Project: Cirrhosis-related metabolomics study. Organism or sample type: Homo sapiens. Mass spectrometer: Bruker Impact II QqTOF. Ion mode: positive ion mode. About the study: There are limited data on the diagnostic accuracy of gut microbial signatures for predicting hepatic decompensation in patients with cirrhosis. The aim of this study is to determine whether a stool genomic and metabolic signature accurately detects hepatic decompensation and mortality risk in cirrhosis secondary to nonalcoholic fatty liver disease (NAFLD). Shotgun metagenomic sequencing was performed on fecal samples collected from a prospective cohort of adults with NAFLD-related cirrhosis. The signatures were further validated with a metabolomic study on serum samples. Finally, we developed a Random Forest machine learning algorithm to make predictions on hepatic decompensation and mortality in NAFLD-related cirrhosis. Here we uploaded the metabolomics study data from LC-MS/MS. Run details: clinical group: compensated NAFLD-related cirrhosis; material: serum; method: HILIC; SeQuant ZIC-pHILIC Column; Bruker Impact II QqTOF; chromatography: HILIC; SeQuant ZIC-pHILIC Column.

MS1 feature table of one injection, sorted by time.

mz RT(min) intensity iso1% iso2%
695.484 2.12 2.8e3 - -
710.491 2.12 2.8e3 - -
763.193 2.12 2.6e3 - -
709.821 2.12 2.6e3 - -
801.552 2.12 2.6e3 - -
816.563 2.12 2.6e3 - -
268.154 2.17 1.1e4 - -
532.367 2.17 9.7e3 - -
303.216 2.17 7.9e3 - -
576.395 2.17 7.7e3 37 -
309.227 2.17 7.2e3 - -
462.306 2.17 6.2e3 - -
445.280 2.17 5.2e3 39 -
722.493 2.17 5.2e3 - -
285.206 2.17 5.1e3 - -
259.154 2.17 5.0e3 - -
245.138 2.17 4.4e3 - -
273.169 2.17 4.3e3 - -
113.060 2.17 4.1e3 - -
773.534 2.17 4.0e3 - -
824.568 2.17 3.9e3 - -
744.518 2.17 3.7e3 62 -
305.196 2.17 3.6e3 - -
219.123 2.17 3.4e3 - -
831.578 2.17 3.1e3 - -
738.509 2.17 3.0e3 - -
802.555 2.17 2.9e3 - -
487.337 2.17 2.8e3 - -
753.523 2.17 2.8e3 - -
787.544 2.17 2.7e3 - -
768.197 2.17 2.6e3 - -
443.308 2.17 2.5e3 - -
251.185 2.22 1.6e4 - -
400.290 2.22 1.4e4 23 -
444.316 2.22 1.4e4 24 -
289.201 2.22 1.1e4 - -
488.342 2.22 1.1e4 30 -
356.264 2.22 8.9e3 - -
228.195 2.22 5.7e3 - -
271.190 2.22 5.3e3 - -
295.211 2.22 5.0e3 - -
508.312 2.22 4.7e3 - -
339.237 2.22 4.7e3 - -
536.344 2.22 4.6e3 - -
519.317 2.22 4.4e3 - -
766.523 2.22 4.3e3 - -
708.484 2.22 3.4e3 - -
758.524 2.22 3.3e3 - -
501.307 2.22 3.2e3 - -
788.548 2.22 3.0e3 - -
810.553 2.22 2.6e3 - -
491.286 2.22 2.5e3 - -
275.185 2.27 3.0e5 15 2
257.174 2.27 1.3e5 15 2
292.212 2.27 1.8e4 17 -
342.248 2.27 1.4e4 22 -
430.300 2.27 1.2e4 - -
474.327 2.27 9.9e3 22 -
518.353 2.27 7.2e3 - -
434.275 2.27 5.3e3 - -
562.379 2.27 5.2e3 - -
239.164 2.27 4.0e3 - -
606.406 2.27 3.5e3 - -
730.506 2.27 3.0e3 - -
817.564 2.27 3.0e3 - -
231.122 2.27 3.0e3 - -
650.436 2.27 2.7e3 - -
261.169 2.32 3.0e4 15 -
386.274 2.32 1.6e4 22 -
281.195 2.32 1.3e4 - -
243.159 2.32 1.3e4 16 -
237.169 2.32 1.1e4 - -
325.222 2.32 6.8e3 - -
480.280 2.32 3.5e3 - -
278.196 2.32 3.4e3 - -
298.222 2.32 3.1e3 - -
442.303 2.32 2.7e3 - -
420.259 2.32 2.6e3 - -
171.102 2.37 1.5e4 - -
189.112 2.37 1.0e4 - -
416.285 2.37 8.6e3 24 -
125.096 2.37 8.5e3 - -
460.311 2.37 5.8e3 - -
504.337 2.37 3.6e3 - -
486.330 2.37 3.5e3 - -
135.102 2.37 2.6e3 - -
247.154 2.42 1.6e5 15 2
229.143 2.42 1.6e5 14 2
267.180 2.42 1.8e4 17 -
193.144 2.42 1.3e4 - -
264.180 2.42 1.3e4 19 -
328.232 2.42 1.1e4 - -
372.259 2.42 1.0e4 25 -
311.206 2.42 7.6e3 21 -
329.233 2.42 5.2e3 - -
574.383 2.42 3.7e3 - -
173.117 2.42 3.6e3 - -
759.529 2.42 3.1e3 - -
223.154 2.47 1.6e4 11 -
284.206 2.47 4.7e3 - -
197.117 2.47 4.1e3 - -
516.340 2.47 4.0e3 - -
472.313 2.47 3.8e3 - -
560.366 2.47 3.8e3 - -
604.390 2.47 3.3e3 - -
428.286 2.47 3.1e3 - -
402.269 2.47 3.0e3 - -
648.419 2.47 2.8e3 - -
117.091 2.47 2.5e3 - -
215.128 2.52 3.1e4 13 -
461.274 2.52 1.7e4 29 -
597.365 2.52 1.0e4 43 13
443.264 2.52 9.7e3 - -
314.217 2.52 6.1e3 - -
358.243 2.52 5.6e3 - -
250.165 2.52 5.4e3 - -
315.217 2.52 5.2e3 - -
414.270 2.52 5.1e3 - -
458.297 2.52 5.1e3 - -
172.134 2.52 5.0e3 - -
502.323 2.52 4.5e3 - -
297.191 2.52 3.8e3 - -
155.107 2.52 3.8e3 - -
546.351 2.52 3.6e3 - -
233.138 2.57 5.0e4 13 -
904.594 2.57 6.9e3 54 32
447.259 2.57 5.4e3 32 -
129.055 2.57 4.2e3 - -
230.084 2.57 3.8e3 - -
147.066 2.57 2.8e3 - -
253.164 2.62 1.3e4 12 -
179.128 2.62 9.5e3 - -
433.244 2.62 7.6e3 28 -
432.281 2.62 4.6e3 27 -
400.254 2.62 4.6e3 - -
476.305 2.62 3.8e3 - -
356.228 2.62 3.7e3 - -
415.232 2.62 3.5e3 - -
216.159 2.62 3.3e3 - -
157.087 2.62 3.3e3 - -
488.308 2.62 3.1e3 - -
270.191 2.62 3.1e3 - -
429.249 2.62 3.0e3 - -
880.594 2.62 2.9e3 60 -
219.123 2.67 2.3e4 12 -
209.139 2.67 1.8e4 9 -
301.201 2.67 1.1e4 - -
388.253 2.67 6.9e3 - -
144.102 2.67 6.3e3 - -
319.211 2.67 4.3e3 - -
422.238 2.67 3.9e3 - -
442.161 2.67 3.2e3 - -
665.245 2.67 3.1e3 55 -
139.076 2.67 2.7e3 - -
405.212 2.67 2.6e3 - -
240.159 2.72 1.1e5 14 -
362.116 2.72 5.5e4 21 7
205.123 2.72 1.9e4 16 -
222.149 2.72 1.4e4 - -
300.201 2.72 1.3e4 - -
344.227 2.72 6.9e3 - -
269.174 2.72 5.7e3 - -
130.087 2.72 3.7e3 - -
386.239 2.72 2.7e3 - -
287.185 2.77 1.3e4 22 -
244.191 2.77 1.2e4 - -
226.180 2.77 1.1e4 - -
305.196 2.77 6.2e3 - -
187.097 2.82 2.8e5 10 1
169.086 2.82 9.9e4 10 -
123.081 2.82 5.4e4 10 -
204.123 2.82 5.1e4 - -
151.076 2.82 4.9e4 11 -
239.149 2.82 4.1e4 - -
201.112 2.82 3.3e4 10 -
183.102 2.82 2.2e4 10 -
141.092 2.82 1.1e4 - -
256.174 2.82 8.9e3 - -
95.085 2.82 6.6e3 - -
105.070 2.82 5.0e3 - -
190.107 2.82 3.2e3 - -
307.200 2.82 3.2e3 - -
273.169 2.87 1.4e5 17 -
291.180 2.87 5.5e4 17 -
255.159 2.87 3.5e4 - -
271.154 2.87 8.3e3 18 -
598.377 2.87 6.1e3 - -
308.206 2.92 1.1e4 17 -
378.111 2.92 9.1e3 25 -
289.164 2.92 4.7e3 - -
195.123 2.97 1.3e5 9 2
165.112 2.97 9.4e3 - -
133.086 2.97 6.1e3 - -
89.060 2.97 5.6e3 - -
212.149 2.97 4.2e3 - -
173.081 3.02 2.1e4 10 -
259.154 3.02 2.0e4 13 -
241.144 3.02 7.7e3 - -
277.164 3.02 7.0e3 - -
184.133 3.02 4.4e3 - -
